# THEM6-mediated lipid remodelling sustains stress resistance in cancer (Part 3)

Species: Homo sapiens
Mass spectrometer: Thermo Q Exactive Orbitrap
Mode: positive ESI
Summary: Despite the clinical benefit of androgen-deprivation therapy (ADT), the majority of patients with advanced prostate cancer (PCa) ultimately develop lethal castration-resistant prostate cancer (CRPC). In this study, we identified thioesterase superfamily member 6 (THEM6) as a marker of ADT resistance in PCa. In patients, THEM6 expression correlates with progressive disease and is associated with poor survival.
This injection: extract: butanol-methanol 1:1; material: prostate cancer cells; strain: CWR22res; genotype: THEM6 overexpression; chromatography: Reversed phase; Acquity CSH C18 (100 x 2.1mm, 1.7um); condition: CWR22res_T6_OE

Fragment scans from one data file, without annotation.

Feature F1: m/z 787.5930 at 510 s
productMz = np.array([184.073, 185.076, 186.077])
RelativeIntensity = np.array([999, 362, 225])

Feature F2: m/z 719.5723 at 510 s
productMz = np.array([184.073, 185.077, 719.569, 186.078, 561.784])
RelativeIntensity = np.array([999, 200, 110, 77, 53])

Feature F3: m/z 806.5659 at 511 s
productMz = np.array([184.072, 623.496, 806.558, 747.482, 146.982, 86.096, 218.941, 555.270, 133.949])
RelativeIntensity = np.array([999, 743, 730, 617, 444, 360, 327, 278, 181])

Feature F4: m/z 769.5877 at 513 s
productMz = np.array([184.073, 185.076, 586.486, 146.981, 710.469, 478.214, 186.078, 466.799, 528.295, 355.420, 526.002])
RelativeIntensity = np.array([999, 150, 91, 85, 72, 60, 57, 55, 44, 42, 42])

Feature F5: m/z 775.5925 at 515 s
productMz = np.array([184.073, 386.275, 385.272, 185.076, 186.077, 390.275, 391.280, 775.597, 634.522, 586.592])
RelativeIntensity = np.array([999, 388, 283, 277, 234, 131, 93, 81, 50, 43])

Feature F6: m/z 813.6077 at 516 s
productMz = np.array([184.072, 185.076, 186.077, 813.604, 273.728, 148.950])
RelativeIntensity = np.array([999, 307, 214, 135, 103, 82])

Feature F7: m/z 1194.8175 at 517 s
productMz = np.array([563.224, 856.087, 746.233, 632.448, 681.311, 667.136, 219.943, 230.097, 212.246, 171.218, 160.092, 208.134])
RelativeIntensity = np.array([999, 553, 480, 461, 444, 437, 431, 401, 399, 397, 394, 340])

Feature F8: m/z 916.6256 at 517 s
productMz = np.array([639.568, 584.679, 600.958, 71.085])
RelativeIntensity = np.array([999, 281, 267, 238])

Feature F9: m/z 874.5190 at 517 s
productMz = np.array([591.533, 191.068, 91.039, 162.976, 66.094])
RelativeIntensity = np.array([999, 120, 108, 102, 89])

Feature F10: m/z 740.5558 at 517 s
productMz = np.array([681.481, 740.547, 535.501, 366.885, 184.073, 624.803, 248.232, 707.549, 448.331, 96.858, 56.052])
RelativeIntensity = np.array([999, 698, 354, 223, 220, 213, 210, 196, 193, 152, 152])

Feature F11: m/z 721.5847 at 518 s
productMz = np.array([184.073, 524.474, 285.241, 185.076, 314.276, 313.273, 286.245, 186.077, 523.470])
RelativeIntensity = np.array([999, 428, 357, 333, 274, 268, 215, 214, 132])

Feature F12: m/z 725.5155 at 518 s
productMz = np.array([725.516, 477.960, 87.052, 213.209, 112.085])
RelativeIntensity = np.array([999, 120, 109, 102, 94])

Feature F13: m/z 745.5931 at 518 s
productMz = np.array([184.073, 185.076, 745.584])
RelativeIntensity = np.array([999, 147, 130])

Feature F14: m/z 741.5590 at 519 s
productMz = np.array([741.557, 682.491, 146.981, 590.067, 184.074, 152.009, 247.798, 88.987, 90.977, 62.911, 55.935])
RelativeIntensity = np.array([999, 814, 465, 447, 409, 409, 359, 343, 314, 296, 281])

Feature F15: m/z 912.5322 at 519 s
productMz = np.array([629.549, 229.888, 68.076, 187.802, 68.079, 71.942])
RelativeIntensity = np.array([999, 164, 163, 153, 135, 112])

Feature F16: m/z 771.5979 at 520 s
productMz = np.array([184.073, 185.076, 186.078, 771.594, 628.788, 268.002, 397.883, 582.169, 652.459, 108.085, 105.048])
RelativeIntensity = np.array([999, 499, 251, 158, 122, 105, 102, 99, 97, 89, 83])

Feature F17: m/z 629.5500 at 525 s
productMz = np.array([629.544, 341.304, 528.549, 95.085, 227.879])
RelativeIntensity = np.array([999, 847, 380, 359, 358])

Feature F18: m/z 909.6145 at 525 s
productMz = np.array([632.559, 630.549, 631.553, 342.308, 341.302, 343.311, 630.419, 524.620, 893.721, 308.903, 234.859])
RelativeIntensity = np.array([999, 467, 364, 325, 144, 123, 117, 117, 111, 108, 100])

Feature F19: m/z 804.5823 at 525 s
productMz = np.array([184.073, 804.587])
RelativeIntensity = np.array([999, 73])

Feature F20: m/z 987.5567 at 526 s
productMz = np.array([629.543, 137.092, 494.252, 218.123])
RelativeIntensity = np.array([999, 298, 272, 261])

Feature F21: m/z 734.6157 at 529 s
productMz = np.array([184.073])
RelativeIntensity = np.array([999])

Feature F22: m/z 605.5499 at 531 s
productMz = np.array([605.552, 465.970, 452.253, 333.847, 75.109, 203.760, 417.340, 102.863, 78.096])
RelativeIntensity = np.array([999, 250, 241, 229, 226, 223, 220, 185, 176])

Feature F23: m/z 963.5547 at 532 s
productMz = np.array([605.548, 199.049, 134.111, 362.266, 254.000, 117.105])
RelativeIntensity = np.array([999, 193, 186, 185, 181, 162])

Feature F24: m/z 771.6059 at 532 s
productMz = np.array([184.073, 185.076, 771.608])
RelativeIntensity = np.array([999, 122, 87])

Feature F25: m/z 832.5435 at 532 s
productMz = np.array([184.073, 734.568])
RelativeIntensity = np.array([999, 197])

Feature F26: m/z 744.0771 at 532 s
productMz = np.array([184.073])
RelativeIntensity = np.array([999])

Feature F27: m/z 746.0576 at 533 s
productMz = np.array([184.073, 185.076, 146.981])
RelativeIntensity = np.array([999, 103, 52])

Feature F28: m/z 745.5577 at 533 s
productMz = np.array([184.073, 185.076])
RelativeIntensity = np.array([999, 107])

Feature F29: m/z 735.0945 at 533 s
productMz = np.array([184.073, 185.076])
RelativeIntensity = np.array([999, 110])

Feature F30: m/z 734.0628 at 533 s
productMz = np.array([184.073])
RelativeIntensity = np.array([999])

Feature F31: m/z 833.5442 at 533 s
productMz = np.array([184.073, 735.571, 185.076, 160.913])
RelativeIntensity = np.array([999, 202, 159, 43])

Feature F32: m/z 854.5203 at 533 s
productMz = np.array([756.544, 697.467, 146.982, 752.258, 353.390, 219.224, 451.376, 274.827, 217.172, 107.989])
RelativeIntensity = np.array([999, 385, 290, 187, 174, 170, 168, 155, 154, 128])

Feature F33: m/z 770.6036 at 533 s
productMz = np.array([184.073, 770.602])
RelativeIntensity = np.array([999, 67])

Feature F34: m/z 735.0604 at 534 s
productMz = np.array([184.073, 185.076])
RelativeIntensity = np.array([999, 86])

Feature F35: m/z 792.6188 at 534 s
productMz = np.array([184.073, 734.564, 651.526])
RelativeIntensity = np.array([999, 77, 46])

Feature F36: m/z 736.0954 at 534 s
productMz = np.array([184.073, 185.076, 186.077])
RelativeIntensity = np.array([999, 199, 54])

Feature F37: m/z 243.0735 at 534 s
productMz = np.array([152.197, 65.882, 60.041, 102.850])
RelativeIntensity = np.array([999, 920, 904, 902])

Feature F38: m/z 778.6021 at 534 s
productMz = np.array([184.073, 734.570, 387.288, 695.272, 89.910])
RelativeIntensity = np.array([999, 255, 56, 54, 41])

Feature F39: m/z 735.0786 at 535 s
productMz = np.array([184.073, 185.076])
RelativeIntensity = np.array([999, 95])

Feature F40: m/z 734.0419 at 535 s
productMz = np.array([184.073])
RelativeIntensity = np.array([999])

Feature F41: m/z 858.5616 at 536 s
productMz = np.array([184.073, 760.581])
RelativeIntensity = np.array([999, 190])

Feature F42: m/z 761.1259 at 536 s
productMz = np.array([184.073, 185.076])
RelativeIntensity = np.array([999, 121])

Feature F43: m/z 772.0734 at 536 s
productMz = np.array([184.073, 185.076, 146.981])
RelativeIntensity = np.array([999, 62, 57])

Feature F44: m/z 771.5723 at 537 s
productMz = np.array([184.073, 185.077, 146.981, 599.497, 760.575])
RelativeIntensity = np.array([999, 88, 71, 48, 43])

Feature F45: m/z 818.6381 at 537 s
productMz = np.array([184.073, 760.586, 383.057, 137.882, 230.114, 164.081])
RelativeIntensity = np.array([999, 119, 63, 54, 50, 48])

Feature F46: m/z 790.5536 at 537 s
productMz = np.array([605.547, 184.073, 723.911, 192.091, 120.833, 473.933, 238.051, 129.102, 130.154])
RelativeIntensity = np.array([999, 195, 92, 92, 88, 87, 82, 81, 81])

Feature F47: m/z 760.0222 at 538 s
productMz = np.array([184.073])
RelativeIntensity = np.array([999])

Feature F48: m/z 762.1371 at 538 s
productMz = np.array([184.073, 185.076, 186.077])
RelativeIntensity = np.array([999, 231, 80])

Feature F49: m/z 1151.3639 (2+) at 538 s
productMz = np.array([184.073, 782.567, 783.565, 760.585, 1521.158, 723.496, 761.591, 724.497, 1543.127, 600.507, 1477.722, 599.503, 912.090, 447.773, 411.996, 496.394, 864.294, 577.532])
RelativeIntensity = np.array([999, 734, 356, 350, 252, 245, 180, 133, 127, 93, 92, 83, 83, 79, 73, 66, 66, 64])

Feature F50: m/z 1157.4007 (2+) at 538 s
productMz = np.array([184.073, 760.582, 1521.160, 761.585, 1520.158, 1522.138, 185.076])
RelativeIntensity = np.array([999, 621, 431, 395, 179, 88, 41])

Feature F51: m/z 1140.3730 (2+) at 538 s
productMz = np.array([184.073, 760.582, 1520.164, 1521.166, 761.581])
RelativeIntensity = np.array([999, 673, 324, 122, 91])

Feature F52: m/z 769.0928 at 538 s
productMz = np.array([184.073, 760.583])
RelativeIntensity = np.array([999, 112])

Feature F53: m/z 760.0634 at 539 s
productMz = np.array([184.073])
RelativeIntensity = np.array([999])

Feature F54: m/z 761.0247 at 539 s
productMz = np.array([184.073])
RelativeIntensity = np.array([999])

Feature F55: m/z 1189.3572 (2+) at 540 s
productMz = np.array([184.073, 760.581, 1521.182, 761.582, 1520.145, 992.310, 940.268, 599.619, 497.445, 301.072, 249.853])
RelativeIntensity = np.array([999, 530, 332, 251, 180, 83, 61, 56, 54, 49, 40])

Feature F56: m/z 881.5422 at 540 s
productMz = np.array([783.570, 600.499, 724.491, 776.177, 760.966, 300.223, 431.231, 331.327, 184.074, 138.183, 163.949, 353.056, 428.232, 64.907])
RelativeIntensity = np.array([999, 356, 300, 239, 202, 200, 194, 189, 186, 177, 174, 169, 167, 126])

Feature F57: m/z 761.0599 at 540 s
productMz = np.array([184.073, 185.076])
RelativeIntensity = np.array([999, 73])

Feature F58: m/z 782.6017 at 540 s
productMz = np.array([184.073, 146.981, 599.499, 723.490, 86.096, 577.518, 185.077])
RelativeIntensity = np.array([999, 393, 314, 239, 121, 97, 59])

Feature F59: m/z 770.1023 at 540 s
productMz = np.array([184.073, 185.076, 761.586, 760.581, 762.586])
RelativeIntensity = np.array([999, 112, 67, 46, 41])

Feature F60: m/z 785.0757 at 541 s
productMz = np.array([184.073, 146.982, 86.096, 185.076, 626.518, 618.030, 150.028])
RelativeIntensity = np.array([999, 98, 95, 84, 50, 48, 43])

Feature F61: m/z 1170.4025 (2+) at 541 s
productMz = np.array([184.073, 760.582, 786.597, 1546.167, 1520.156, 761.589, 1547.169, 605.545, 1400.263, 2073.283, 1107.826, 736.890, 859.275, 647.136, 581.253, 380.041])
RelativeIntensity = np.array([999, 505, 269, 189, 147, 117, 98, 78, 69, 66, 64, 62, 56, 56, 52, 50])

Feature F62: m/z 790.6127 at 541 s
productMz = np.array([605.548, 265.251])
RelativeIntensity = np.array([999, 44])

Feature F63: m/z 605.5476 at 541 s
productMz = np.array([605.547, 577.097, 108.105, 337.771, 120.970])
RelativeIntensity = np.array([999, 630, 614, 557, 491])

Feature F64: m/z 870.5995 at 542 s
productMz = np.array([593.549, 593.457, 529.585, 539.043, 127.107])
RelativeIntensity = np.array([999, 58, 47, 42, 40])

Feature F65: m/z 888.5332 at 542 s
productMz = np.array([605.549, 689.203, 453.513, 127.075, 510.383])
RelativeIntensity = np.array([999, 52, 47, 45, 43])

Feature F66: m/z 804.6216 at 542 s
productMz = np.array([184.073, 760.584, 488.839])
RelativeIntensity = np.array([999, 236, 54])

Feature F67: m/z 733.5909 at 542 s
productMz = np.array([184.073, 185.076, 733.585])
RelativeIntensity = np.array([999, 123, 62])

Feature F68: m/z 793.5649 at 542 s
productMz = np.array([608.558, 652.536, 606.553, 607.556, 184.073, 97.101, 605.548, 81.070])
RelativeIntensity = np.array([999, 733, 313, 245, 90, 53, 50, 41])

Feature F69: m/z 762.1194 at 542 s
productMz = np.array([184.073, 185.076, 186.077])
RelativeIntensity = np.array([999, 240, 76])

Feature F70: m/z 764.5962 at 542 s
productMz = np.array([184.073, 186.077, 185.076, 764.598, 187.080])
RelativeIntensity = np.array([999, 517, 464, 156, 127])

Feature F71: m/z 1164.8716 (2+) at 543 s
productMz = np.array([184.073, 1840.714, 1707.527, 808.578, 835.282, 1353.002, 830.171, 692.170, 484.724, 692.300, 465.654])
RelativeIntensity = np.array([999, 679, 623, 591, 565, 562, 532, 531, 517, 514, 484])

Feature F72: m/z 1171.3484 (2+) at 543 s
productMz = np.array([184.073, 605.549, 606.553, 760.588, 761.587, 607.558, 1548.217, 762.603, 1006.645, 663.456, 185.076, 227.191, 201.677, 264.800])
RelativeIntensity = np.array([999, 492, 417, 296, 228, 103, 92, 89, 70, 66, 65, 52, 50, 50])

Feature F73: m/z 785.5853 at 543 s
productMz = np.array([184.073, 185.076, 146.982, 86.096, 691.741, 688.102, 227.924, 181.017, 439.885])
RelativeIntensity = np.array([999, 87, 75, 56, 46, 44, 43, 42, 41])

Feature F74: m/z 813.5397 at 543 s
productMz = np.array([207.997, 184.073, 185.076, 606.548, 186.077, 208.999, 120.965, 618.341, 492.288, 601.302, 487.529, 606.921, 433.921, 357.332, 449.266, 433.814, 640.842, 172.187])
RelativeIntensity = np.array([999, 567, 159, 146, 116, 91, 72, 65, 63, 63, 63, 59, 58, 58, 56, 55, 53, 51])
